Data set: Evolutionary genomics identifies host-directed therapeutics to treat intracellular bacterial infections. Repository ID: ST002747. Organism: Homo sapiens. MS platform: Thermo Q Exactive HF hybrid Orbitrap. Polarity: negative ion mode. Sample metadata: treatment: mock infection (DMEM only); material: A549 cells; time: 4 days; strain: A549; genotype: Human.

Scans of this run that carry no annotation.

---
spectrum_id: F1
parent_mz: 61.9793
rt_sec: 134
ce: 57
peak_list:
  61.9882: 100

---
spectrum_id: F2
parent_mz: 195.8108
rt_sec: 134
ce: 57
peak_list:
  61.9883: 11
  103.9202: 100
  149.9130: 15
  160.8421: 41
  195.8110: 18

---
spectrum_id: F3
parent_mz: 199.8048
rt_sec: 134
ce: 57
peak_list:
  61.9883: 5
  162.8391: 79
  164.8360: 76
  199.8050: 100

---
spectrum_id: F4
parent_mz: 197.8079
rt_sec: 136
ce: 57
peak_list:
  61.9884: 3
  97.0597: 2
  103.9205: 3
  160.8421: 39
  162.8391: 100
  197.8080: 78

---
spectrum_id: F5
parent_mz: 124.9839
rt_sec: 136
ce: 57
peak_list:
  56.5150: 78
  57.2277: 84
  61.9883: 96
  64.6841: 100
  75.7855: 94
  78.2944: 74
  107.6031: 76

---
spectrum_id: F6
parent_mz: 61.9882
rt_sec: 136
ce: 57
peak_list:
  61.9882: 100

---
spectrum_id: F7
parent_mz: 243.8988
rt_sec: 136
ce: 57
peak_list:
  61.9883: 100
  103.9203: 11
  105.9244: 4
  149.9129: 2
  151.9149: 3
  197.9066: 16
  215.9201: 4
  243.8995: 32

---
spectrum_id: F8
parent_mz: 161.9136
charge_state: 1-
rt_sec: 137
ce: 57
peak_list:
  61.9883: 11
  99.9257: 21
  115.9206: 100
  115.9407: 2
  161.9136: 14

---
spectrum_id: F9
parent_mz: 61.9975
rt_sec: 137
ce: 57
peak_list:
  61.9882: 100

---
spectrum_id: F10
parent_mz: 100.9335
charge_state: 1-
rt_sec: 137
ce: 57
peak_list:
  54.8917: 25
  100.9336: 100

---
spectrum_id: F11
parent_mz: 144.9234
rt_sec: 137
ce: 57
peak_list:
  80.9955: 16
  83.9921: 13
  99.9257: 24
  101.0607: 19
  115.9208: 100

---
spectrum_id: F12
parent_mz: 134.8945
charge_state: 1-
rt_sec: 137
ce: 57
peak_list:
  68.8349: 2
  84.3620: 2
  99.9256: 17
  134.8947: 100

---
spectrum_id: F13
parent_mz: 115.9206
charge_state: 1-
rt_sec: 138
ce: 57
peak_list:
  56.9158: 3
  96.5403: 3
  99.9258: 70
  115.9206: 100

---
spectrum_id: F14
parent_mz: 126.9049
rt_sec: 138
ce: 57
peak_list:
  98.1144: 1
  126.9049: 100

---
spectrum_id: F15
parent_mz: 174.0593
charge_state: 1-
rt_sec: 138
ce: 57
peak_list:
  99.9257: 33
  115.9206: 30
  143.1672: 17
  174.0586: 100

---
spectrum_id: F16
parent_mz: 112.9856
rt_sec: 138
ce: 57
peak_list:
  68.9958: 100
  112.9852: 3

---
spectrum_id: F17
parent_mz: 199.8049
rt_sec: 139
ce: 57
peak_list:
  61.9881: 3
  162.8391: 100
  164.8360: 87
  199.8049: 95

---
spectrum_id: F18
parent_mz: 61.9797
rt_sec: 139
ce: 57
peak_list:
  61.9882: 100

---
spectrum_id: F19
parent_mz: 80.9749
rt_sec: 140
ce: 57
peak_list:
  53.3359: 100

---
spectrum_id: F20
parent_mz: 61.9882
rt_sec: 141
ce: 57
peak_list:
  61.9882: 100

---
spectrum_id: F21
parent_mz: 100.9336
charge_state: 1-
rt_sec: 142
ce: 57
peak_list:
  83.9823: 29
  100.9338: 100

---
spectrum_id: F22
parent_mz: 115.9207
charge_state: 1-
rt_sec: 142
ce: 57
peak_list:
  53.6489: 2
  57.3177: 3
  87.4106: 2
  93.5809: 3
  99.9258: 78
  100.1571: 3
  109.7355: 2
  115.9206: 100

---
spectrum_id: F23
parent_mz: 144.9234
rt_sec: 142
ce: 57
peak_list:
  80.9954: 11
  91.5810: 13
  99.9257: 27
  115.9205: 100

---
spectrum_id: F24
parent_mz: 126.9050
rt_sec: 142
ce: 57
peak_list:
  51.9788: 1
  64.9176: 1
  126.9049: 100

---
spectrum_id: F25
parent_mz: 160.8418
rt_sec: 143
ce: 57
peak_list:
  81.0464: 2
  99.9257: 3
  116.9284: 18
  117.0751: 3
  150.8911: 2
  160.8422: 100

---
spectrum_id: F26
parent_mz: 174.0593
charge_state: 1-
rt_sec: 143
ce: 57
peak_list:
  55.0373: 12
  63.9623: 16
  67.9106: 12
  99.9262: 20
  104.9207: 13
  115.9204: 16
  174.0591: 100

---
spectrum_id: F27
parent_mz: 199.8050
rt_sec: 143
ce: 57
peak_list:
  162.8391: 100
  164.8361: 91
  199.8050: 95

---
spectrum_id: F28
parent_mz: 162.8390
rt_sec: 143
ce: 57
peak_list:
  61.9883: 18
  92.9955: 10
  118.9254: 2
  118.9926: 18
  134.1236: 2
  142.9920: 3
  162.8391: 100

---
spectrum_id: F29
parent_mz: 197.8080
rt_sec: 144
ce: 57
peak_list:
  160.8421: 36
  162.8391: 100
  197.8080: 73

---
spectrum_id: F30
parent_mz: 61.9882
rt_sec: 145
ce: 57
peak_list:
  61.9882: 100

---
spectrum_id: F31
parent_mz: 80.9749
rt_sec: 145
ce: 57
peak_list:
  63.9128: 100

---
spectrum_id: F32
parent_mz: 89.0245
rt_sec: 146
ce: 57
peak_list:
  59.0138: 9
  89.0245: 100

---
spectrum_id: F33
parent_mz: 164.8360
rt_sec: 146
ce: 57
peak_list:
  51.0159: 6
  103.9430: 5
  121.1249: 5
  164.8362: 100

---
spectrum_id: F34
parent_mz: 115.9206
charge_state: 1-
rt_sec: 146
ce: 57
peak_list:
  54.8939: 2
  84.2449: 3
  88.6692: 2
  99.9258: 77
  105.3987: 2
  115.9206: 100

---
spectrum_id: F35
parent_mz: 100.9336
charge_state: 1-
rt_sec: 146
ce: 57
peak_list:
  69.9024: 28
  100.9336: 100

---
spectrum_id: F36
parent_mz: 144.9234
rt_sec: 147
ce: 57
peak_list:
  76.7832: 7
  80.9958: 12
  99.9260: 18
  115.9206: 100

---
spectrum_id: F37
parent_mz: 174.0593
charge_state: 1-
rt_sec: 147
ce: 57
peak_list:
  62.4835: 19
  63.9620: 19
  99.9259: 41
  174.0592: 100

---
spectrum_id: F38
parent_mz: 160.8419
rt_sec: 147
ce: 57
peak_list:
  99.9257: 7
  116.9284: 31
  142.9251: 6
  160.8421: 100

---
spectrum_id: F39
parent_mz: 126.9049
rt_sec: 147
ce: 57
peak_list:
  126.8761: 2
  126.9050: 100

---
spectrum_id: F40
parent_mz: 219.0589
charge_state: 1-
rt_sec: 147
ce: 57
peak_list:
  104.9958: 16
  132.9906: 16
  133.9922: 21
  170.9855: 14
  183.0825: 100
  198.9814: 24
  204.1962: 15

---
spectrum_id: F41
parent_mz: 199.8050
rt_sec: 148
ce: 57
peak_list:
  58.9767: 2
  162.8391: 93
  164.8361: 90
  199.8051: 100

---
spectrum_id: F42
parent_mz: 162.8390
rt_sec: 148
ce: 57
peak_list:
  92.9958: 8
  93.8976: 1
  116.9289: 1
  118.9251: 2
  118.9924: 11
  142.9926: 3
  144.8646: 1
  162.8392: 100

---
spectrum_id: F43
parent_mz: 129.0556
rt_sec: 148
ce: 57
peak_list:
  58.9936: 77
  129.0560: 100

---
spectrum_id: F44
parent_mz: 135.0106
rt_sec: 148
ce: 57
peak_list:
  70.0781: 61
  80.9653: 78
  99.9257: 100

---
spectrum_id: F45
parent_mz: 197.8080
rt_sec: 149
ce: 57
peak_list:
  160.8421: 39
  162.8391: 100
  197.8080: 69

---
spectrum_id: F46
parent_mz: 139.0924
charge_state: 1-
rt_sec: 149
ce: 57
peak_list:
  53.1978: 24
  60.1194: 24
  62.5371: 23
  73.4980: 25
  77.9835: 25
  85.8388: 27
  139.0925: 100

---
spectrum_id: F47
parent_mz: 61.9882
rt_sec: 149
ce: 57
peak_list:
  61.9882: 100

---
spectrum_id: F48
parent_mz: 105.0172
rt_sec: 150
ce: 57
peak_list:
  51.0418: 89
  54.1904: 90
  67.9903: 88
  79.4010: 100

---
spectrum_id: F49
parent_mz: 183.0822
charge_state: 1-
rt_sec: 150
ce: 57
peak_list:
  136.0711: 2
  139.0924: 97
  183.0822: 100

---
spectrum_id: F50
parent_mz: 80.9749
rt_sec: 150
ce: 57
peak_list:
  58.1110: 88
  59.2172: 100
  64.1495: 80

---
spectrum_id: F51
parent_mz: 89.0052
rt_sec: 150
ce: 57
peak_list:
  59.0138: 100
  70.7404: 89
  75.6934: 90

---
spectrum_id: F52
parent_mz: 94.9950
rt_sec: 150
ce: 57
peak_list:
  71.3307: 10
  94.9949: 100

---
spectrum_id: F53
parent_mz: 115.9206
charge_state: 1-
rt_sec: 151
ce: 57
peak_list:
  99.9258: 82
  115.9207: 100

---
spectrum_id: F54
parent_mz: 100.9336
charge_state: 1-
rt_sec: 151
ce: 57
peak_list:
  54.8201: 21
  95.3658: 22
  100.9334: 100

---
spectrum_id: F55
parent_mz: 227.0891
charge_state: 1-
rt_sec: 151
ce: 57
peak_list:
  92.9958: 100
  139.0920: 15
  141.9225: 13
  142.9928: 73
  162.9989: 50
  165.0718: 80
  166.1071: 16
  180.8312: 19
  183.0817: 61
  227.0897: 53

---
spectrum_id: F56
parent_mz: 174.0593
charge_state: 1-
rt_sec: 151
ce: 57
peak_list:
  77.0385: 13
  77.8994: 12
  98.9175: 12
  99.9259: 14
  115.9203: 20
  174.0591: 100

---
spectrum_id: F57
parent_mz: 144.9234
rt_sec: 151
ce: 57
peak_list:
  80.9957: 23
  99.9256: 17
  104.9958: 9
  115.9207: 100

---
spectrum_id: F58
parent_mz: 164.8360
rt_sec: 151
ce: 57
peak_list:
  51.0435: 4
  52.0348: 4
  83.9870: 4
  121.0297: 7
  164.8361: 100

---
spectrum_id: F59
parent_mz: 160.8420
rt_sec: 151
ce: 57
peak_list:
  52.9531: 1
  99.9256: 7
  116.9285: 44
  142.9244: 6
  160.8421: 100

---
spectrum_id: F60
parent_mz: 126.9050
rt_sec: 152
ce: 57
peak_list:
  52.9266: 1
  82.9459: 2
  104.9208: 1
  126.9049: 100
